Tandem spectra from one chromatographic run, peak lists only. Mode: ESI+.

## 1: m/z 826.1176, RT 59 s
```text
188.0697 / 24
205.0958 / 15
622.0283 / 100
623.0339 / 13
```

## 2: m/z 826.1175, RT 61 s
```text
188.0700 / 29
189.0767 / 9
205.0976 / 15
622.0284 / 100
623.0326 / 14
624.0244 / 5
```

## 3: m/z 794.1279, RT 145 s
```text
144.0807 / 78
145.0835 / 18
173.1067 / 100
174.1093 / 11
622.0306 / 24
```

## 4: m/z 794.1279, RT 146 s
```text
144.0802 / 97
145.0833 / 10
173.1072 / 100
174.1100 / 16
622.0272 / 36
623.0352 / 5
```

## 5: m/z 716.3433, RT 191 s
```text
129.1015 / 64
130.1048 / 5
184.1091 / 5
185.0930 / 6
213.0866 / 9
226.1171 / 22
244.1297 / 20
326.1710 / 6
344.1849 / 41
345.1851 / 10
355.1628 / 9
373.1709 / 19
374.1789 / 8
472.2771 / 9
585.2540 / 5
716.3474 / 100
```

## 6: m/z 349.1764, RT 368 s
```text
97.0289 / 13
136.0614 / 100
137.0617 / 16
216.0299 / 4
```

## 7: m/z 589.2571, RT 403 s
```text
88.0384 / 5
98.9847 / 5
131.0862 / 4
173.0198 / 7
207.9969 / 5
367.1946 / 20
368.1994 / 6
385.2738 / 33
386.2802 / 8
487.2187 / 6
503.1876 / 100
504.1928 / 29
505.2336 / 32
506.2381 / 6
521.1982 / 63
522.2014 / 18
```

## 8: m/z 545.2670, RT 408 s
```text
104.1069 / 7
184.0731 / 31
195.0036 / 7
228.9800 / 4
367.1946 / 31
368.1971 / 7
385.2739 / 17
407.2567 / 5
425.2663 / 7
483.2484 / 8
487.2214 / 11
503.1866 / 100
504.1902 / 32
505.2325 / 71
506.2354 / 13
521.1988 / 49
522.2009 / 15
```

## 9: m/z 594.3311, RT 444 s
```text
152.0557 / 100
153.0577 / 10
184.0727 / 26
```

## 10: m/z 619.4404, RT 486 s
```text
291.9413 / 2
331.9544 / 5
351.9592 / 2
353.9566 / 2
393.9696 / 10
413.9772 / 5
415.9721 / 4
455.9877 / 8
457.9860 / 3
475.9941 / 11
477.9893 / 17
540.0070 / 48
541.0063 / 3
558.0179 / 18
619.4413 / 100
```

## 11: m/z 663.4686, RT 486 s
```text
133.0867 / 2
184.0715 / 7
291.2267 / 2
622.0215 / 3
663.4665 / 100
```

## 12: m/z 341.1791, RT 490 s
```text
97.9688 / 3
137.0247 / 3
146.9974 / 5
148.0043 / 6
189.0426 / 6
201.0424 / 7
202.0461 / 4
211.0623 / 5
223.0626 / 3
229.0726 / 5
241.0799 / 4
263.0983 / 3
269.1074 / 5
303.1251 / 5
324.3587 / 5
341.1794 / 100
```

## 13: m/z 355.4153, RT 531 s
```text
242.2884 / 12
355.4153 / 100
```

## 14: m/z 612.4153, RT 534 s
```text
612.4173 / 100
612.8524 / 5
```

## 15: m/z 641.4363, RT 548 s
```text
184.0717 / 6
641.4384 / 100
```

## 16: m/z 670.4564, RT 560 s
```text
184.0726 / 15
311.2935 / 5
667.4039 / 7
668.4052 / 7
670.4575 / 100
```

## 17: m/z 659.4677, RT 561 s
```text
117.0913 / 8
175.1320 / 9
184.0727 / 100
185.0812 / 5
313.2068 / 7
389.2521 / 7
447.2958 / 10
448.2920 / 11
505.3368 / 11
563.3767 / 7
```

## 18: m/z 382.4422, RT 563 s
```text
125.0004 / 4
184.0735 / 14
236.2371 / 3
264.2714 / 6
382.4417 / 100
```

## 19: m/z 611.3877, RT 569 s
```text
184.0723 / 6
588.3900 / 13
588.8760 / 8
611.3893 / 100
```

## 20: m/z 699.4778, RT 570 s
```text
184.0727 / 19
185.0751 / 3
699.4775 / 100
```

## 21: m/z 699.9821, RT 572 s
```text
184.0738 / 27
339.2917 / 3
621.4294 / 3
698.4693 / 5
699.9807 / 100
```

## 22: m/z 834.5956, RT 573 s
```text
184.0733 / 100
185.0759 / 4
252.2691 / 8
264.2686 / 92
265.2721 / 24
282.2800 / 17
462.4671 / 5
474.4666 / 13
475.4666 / 5
492.4789 / 69
493.4832 / 23
494.4831 / 4
651.5359 / 12
816.5815 / 13
817.5870 / 8
```

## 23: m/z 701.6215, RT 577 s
```text
105.0718 / 6
184.0730 / 41
313.2720 / 6
339.2876 / 21
355.3029 / 6
384.3283 / 100
385.3313 / 36
401.3069 / 4
401.3543 / 46
402.3611 / 12
665.6021 / 32
666.6002 / 15
667.6080 / 9
698.4717 / 40
698.9737 / 32
699.4799 / 51
699.9797 / 40
```

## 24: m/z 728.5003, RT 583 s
```text
117.0907 / 3
184.0734 / 47
265.2526 / 2
307.3005 / 3
339.2904 / 29
340.2907 / 7
392.2943 / 5
393.2971 / 2
589.5632 / 7
590.5530 / 2
728.4995 / 100
```

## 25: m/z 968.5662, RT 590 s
```text
158.0795 / 7
176.0910 / 8
220.0368 / 7
305.9854 / 4
385.2749 / 6
695.5063 / 100
696.5095 / 50
697.5103 / 13
914.5333 / 9
915.5377 / 4
968.5655 / 6
```

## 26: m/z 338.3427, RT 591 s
```text
82.0689 / 10
83.0837 / 5
86.0938 / 7
97.0993 / 5
98.9826 / 5
125.0010 / 32
184.0734 / 100
185.0788 / 9
228.2344 / 5
264.2690 / 75
265.2714 / 14
338.3430 / 15
```

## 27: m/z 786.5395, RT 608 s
```text
164.0065 / 5
184.0735 / 100
185.0772 / 4
605.5550 / 19
606.5561 / 7
643.4702 / 8
644.4805 / 4
647.5024 / 5
784.4925 / 6
786.5410 / 86
```

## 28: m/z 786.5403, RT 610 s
```text
184.0736 / 100
185.0766 / 6
605.5563 / 8
647.5052 / 7
786.5406 / 48
```

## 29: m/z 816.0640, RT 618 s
```text
184.0728 / 100
185.0750 / 8
814.5431 / 6
816.0629 / 60
```

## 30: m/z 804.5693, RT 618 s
```text
117.0909 / 9
175.1335 / 9
184.0733 / 100
185.0767 / 8
233.1738 / 6
389.2542 / 10
447.2947 / 10
505.3330 / 10
506.3143 / 4
563.3774 / 13
621.4361 / 7
621.4872 / 6
669.4801 / 6
679.4686 / 7
737.5025 / 5
767.4655 / 6
```

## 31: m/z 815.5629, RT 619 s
```text
184.0734 / 100
185.0760 / 6
673.5238 / 4
815.5618 / 72
```

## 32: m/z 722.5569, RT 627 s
```text
184.0731 / 14
185.0767 / 1
581.4948 / 1
720.5923 / 1
722.5568 / 100
```

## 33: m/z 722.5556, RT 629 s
```text
184.0729 / 22
720.5990 / 2
722.5569 / 100
```

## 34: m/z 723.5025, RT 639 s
```text
184.0732 / 100
185.0756 / 14
311.2640 / 7
333.2367 / 8
467.2694 / 5
469.2819 / 6
720.5847 / 5
721.5008 / 6
721.5966 / 9
723.5009 / 56
```

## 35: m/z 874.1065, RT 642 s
```text
184.0736 / 64
185.0753 / 4
872.5858 / 10
874.1055 / 100
```

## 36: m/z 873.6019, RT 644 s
```text
117.0910 / 2
184.0733 / 37
185.0777 / 2
186.1268 / 1
389.2499 / 2
447.2937 / 2
693.4932 / 2
737.4968 / 1
873.6035 / 100
```

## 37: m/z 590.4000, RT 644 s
```text
290.2507 / 5
310.3055 / 3
587.5441 / 10
588.5455 / 6
590.4020 / 100
```

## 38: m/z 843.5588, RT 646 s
```text
184.0718 / 6
200.1240 / 2
417.2464 / 2
475.2850 / 2
533.3345 / 2
591.3710 / 2
649.4208 / 2
699.5385 / 7
700.5417 / 4
701.5508 / 1
703.5322 / 1
707.4623 / 1
708.4611 / 1
820.5511 / 2
821.0557 / 1
823.5388 / 1
841.0739 / 1
843.5568 / 100
```

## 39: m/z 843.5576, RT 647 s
```text
184.0731 / 5
203.1305 / 1
359.2011 / 1
417.2423 / 1
475.2895 / 2
532.4861 / 2
533.3291 / 2
534.3404 / 1
591.3726 / 2
649.4211 / 2
699.5485 / 2
700.5428 / 3
707.4609 / 1
765.4900 / 1
821.0607 / 2
823.5239 / 1
841.5896 / 1
843.5579 / 100
```

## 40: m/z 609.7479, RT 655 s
```text
282.2804 / 3
310.3116 / 4
327.3484 / 2
607.5261 / 4
609.7477 / 100
```

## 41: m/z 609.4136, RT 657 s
```text
447.2891 / 2
467.8111 / 2
505.3334 / 2
563.3765 / 2
563.5610 / 2
607.5244 / 2
609.4133 / 100
```

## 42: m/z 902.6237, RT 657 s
```text
117.0863 / 1
157.1033 / 1
184.0772 / 1
447.2918 / 1
448.2981 / 1
505.3372 / 1
563.3799 / 1
719.5024 / 2
720.4954 / 1
735.4988 / 3
736.5065 / 1
737.5004 / 1
795.5515 / 2
796.5505 / 1
841.4785 / 1
843.4950 / 2
872.5844 / 1
902.6231 / 100
```

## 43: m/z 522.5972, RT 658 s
```text
184.0751 / 3
520.5490 / 11
522.5988 / 100
```

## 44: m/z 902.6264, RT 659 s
```text
99.0794 / 1
157.1038 / 2
157.1282 / 1
186.1222 / 1
447.2885 / 1
505.3353 / 1
563.3845 / 2
564.3867 / 1
621.4037 / 1
679.4639 / 2
717.4833 / 1
719.5082 / 1
737.5036 / 1
795.5447 / 1
853.5856 / 1
872.5789 / 1
900.5504 / 1
902.6247 / 100
```

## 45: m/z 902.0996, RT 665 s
```text
87.0456 / 2
175.1362 / 1
417.2484 / 2
475.2897 / 2
533.3318 / 2
591.3748 / 1
649.4092 / 2
707.4462 / 2
765.4969 / 2
815.0313 / 1
823.5468 / 1
879.1171 / 1
882.5889 / 1
899.1267 / 1
899.5939 / 2
899.6381 / 1
900.1326 / 2
902.1006 / 100
```

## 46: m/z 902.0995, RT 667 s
```text
87.0449 / 1
200.1220 / 1
417.2510 / 1
475.2928 / 2
533.3307 / 2
591.3746 / 1
592.3810 / 1
649.4190 / 2
650.4144 / 1
707.4520 / 2
708.4643 / 2
765.4982 / 2
766.4982 / 1
823.5395 / 1
878.5952 / 1
899.1161 / 2
899.6257 / 2
902.1008 / 100
```

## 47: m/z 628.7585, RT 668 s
```text
409.2610 / 3
505.3317 / 2
513.2532 / 2
625.3114 / 4
626.4009 / 2
628.7617 / 100
```

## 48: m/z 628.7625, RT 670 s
```text
409.7694 / 1
438.2920 / 1
447.2962 / 2
505.3414 / 1
621.4236 / 2
625.3922 / 3
626.4087 / 1
628.7623 / 100
```

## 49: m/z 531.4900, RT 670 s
```text
336.8047 / 3
531.4885 / 100
```

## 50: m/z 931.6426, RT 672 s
```text
99.0809 / 1
115.9641 / 1
233.1703 / 1
302.2061 / 1
389.2467 / 1
447.2962 / 2
505.3477 / 1
563.3837 / 2
621.4189 / 1
679.4623 / 1
737.5059 / 1
929.1918 / 1
931.6453 / 100
```

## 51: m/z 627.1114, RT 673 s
```text
380.2488 / 21
409.2684 / 20
438.2958 / 13
447.2994 / 22
467.3111 / 13
497.3397 / 16
505.3357 / 21
542.0035 / 13
621.4246 / 25
623.0328 / 15
623.3712 / 28
624.0340 / 100
624.3856 / 58
625.0351 / 18
625.2953 / 43
625.3969 / 32
```

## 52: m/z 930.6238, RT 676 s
```text
87.0445 / 1
115.0727 / 1
157.1229 / 2
200.1248 / 1
389.2483 / 1
475.2881 / 3
533.3249 / 3
563.3826 / 1
591.3748 / 2
649.4102 / 2
707.4565 / 3
708.4548 / 1
765.5067 / 2
881.5859 / 2
924.7889 / 1
928.1359 / 3
928.6393 / 2
930.6187 / 100
```

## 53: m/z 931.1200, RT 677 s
```text
117.0920 / 1
158.1266 / 1
200.1222 / 2
229.1479 / 1
475.2850 / 2
505.3352 / 1
591.3721 / 1
649.4070 / 1
679.4609 / 2
707.4542 / 2
765.5177 / 1
766.4977 / 1
823.5474 / 1
824.5475 / 1
928.1442 / 1
928.6406 / 1
929.1480 / 2
931.1232 / 100
```

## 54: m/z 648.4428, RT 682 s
```text
264.2733 / 3
467.3106 / 4
645.5220 / 3
648.4406 / 100
```

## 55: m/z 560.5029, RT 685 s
```text
515.3110 / 4
560.5039 / 100
```

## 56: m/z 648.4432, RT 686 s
```text
282.3178 / 1
371.2365 / 1
389.2638 / 1
409.2683 / 1
409.7704 / 1
447.2968 / 2
467.3117 / 2
481.3000 / 1
496.8346 / 1
505.3353 / 1
563.3777 / 1
621.4127 / 1
632.4299 / 1
646.3084 / 1
648.4435 / 100
```

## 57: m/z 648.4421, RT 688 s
```text
264.2730 / 1
313.2004 / 1
331.2174 / 1
371.2408 / 1
380.2506 / 1
389.2546 / 1
409.2648 / 1
438.2925 / 2
438.7953 / 1
447.2931 / 1
475.2852 / 1
496.3318 / 1
505.3359 / 2
506.3478 / 1
621.4341 / 1
632.0730 / 1
632.4283 / 2
648.4422 / 100
```

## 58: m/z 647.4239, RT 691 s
```text
264.2700 / 3
313.1989 / 4
351.2298 / 3
380.2510 / 3
389.2531 / 4
438.2843 / 4
438.7919 / 4
447.2957 / 4
467.3129 / 4
475.2854 / 4
563.3799 / 3
632.0912 / 4
632.4229 / 5
632.7479 / 4
647.4223 / 100
```

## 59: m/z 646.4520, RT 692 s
```text
157.1021 / 37
380.2494 / 33
409.2689 / 41
438.2847 / 39
447.2914 / 53
496.3275 / 36
505.3381 / 43
563.3796 / 36
632.0883 / 64
632.4222 / 100
632.7649 / 36
```

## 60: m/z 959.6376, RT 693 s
```text
200.1183 / 3
649.4064 / 3
650.4148 / 3
959.6381 / 100
```

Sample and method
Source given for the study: food metagenome
Mass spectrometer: maXis
Run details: extract: ethanol-water (19:1); method: C18 reverse phase UHPLC, ESI positive, Bruker maXis impact HD; material: Trout_raw; setting: solid material, frozen
Data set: GFOP - Food - Beverage - Data set 1
Repository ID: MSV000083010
